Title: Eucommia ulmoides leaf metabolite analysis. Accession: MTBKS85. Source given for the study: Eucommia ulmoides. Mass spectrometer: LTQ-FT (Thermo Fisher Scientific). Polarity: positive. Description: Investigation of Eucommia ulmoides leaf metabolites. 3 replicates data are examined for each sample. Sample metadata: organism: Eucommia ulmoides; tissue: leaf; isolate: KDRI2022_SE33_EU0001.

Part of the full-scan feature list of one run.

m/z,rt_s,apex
800.360,1501,2.7e4
1121.386,1501,2.7e4
1063.420,1501,2.5e4
605.212,1501,2.5e4
581.157,1501,2.3e4
1129.535,1501,2.3e4
813.317,1501,2.2e4
829.304,1501,1.8e4
1116.348,1501,1.4e4
379.039,1502,1.9e4
506.169,1506,2.7e4
380.032,1508,3.3e4
519.244,1508,3.2e4
1171.273,1508,2.9e4
541.226,1508,1.4e4
811.420,1510,3.0e4
1443.341,1512,6.4e4
474.197,1512,2.7e4
741.148,1512,2.6e4
1460.370,1512,1.4e4
315.169,1514,1.5e4
472.250,1516,4.7e4
328.845,1516,1.7e4
439.155,1520,2.1e4
883.210,1522,4.0e4
1155.278,1522,3.6e4
379.039,1522,2.3e4
236.184,1522,1.5e4
415.146,1522,1.4e4
850.372,1523,5.0e4
377.042,1523,4.0e4
434.189,1523,2.9e4
405.173,1523,2.4e4
611.288,1523,1.6e4
439.144,1523,1.6e4
311.995,1523,1.5e4
309.999,1525,3.0e4
469.168,1527,2.5e4
561.205,1527,2.0e4
793.211,1527,1.7e4
778.278,1530,7.6e4
591.205,1530,6.9e4
521.184,1530,4.8e4
783.234,1530,4.3e4
788.299,1530,4.2e4
556.218,1530,4.1e4
789.246,1530,3.8e4
761.251,1530,2.1e4
1137.330,1530,1.8e4
466.131,1530,1.5e4
778.264,1530,1.4e4
415.123,1530,1.4e4
806.274,1530,1.3e4
910.336,1532,5.1e4
945.302,1532,2.8e4
379.039,1532,2.7e4
551.213,1532,2.4e4
915.235,1532,2.2e4
820.229,1532,1.8e4
280.598,1532,1.4e4
377.081,1535,4.4e4
726.211,1535,3.1e4
613.138,1535,2.0e4
377.075,1537,6.6e4
608.183,1537,4.5e4
365.580,1537,3.6e4
709.186,1537,3.1e4
643.179,1537,2.5e4
415.138,1537,2.3e4
967.235,1537,1.8e4
365.588,1537,1.7e4
365.584,1537,1.5e4
363.103,1537,1.5e4
753.163,1537,1.5e4
728.159,1537,1.4e4
728.136,1537,1.3e4
726.190,1539,7.7e4
355.107,1539,7.1e4
1085.277,1539,6.4e4
372.134,1539,5.2e4
411.199,1539,5.2e4
521.260,1539,4.9e4
905.221,1539,4.7e4
963.377,1539,3.9e4
416.154,1539,3.9e4
538.266,1539,3.2e4
647.159,1539,3.1e4
897.284,1539,2.7e4
377.089,1539,2.6e4
365.590,1539,2.4e4
355.110,1539,1.6e4
355.087,1539,1.6e4
728.172,1541,6.1e4
308.001,1541,5.3e4
731.199,1541,4.1e4
374.076,1541,3.7e4
726.212,1541,3.2e4
709.165,1541,2.9e4
897.319,1541,2.4e4
922.779,1541,2.4e4
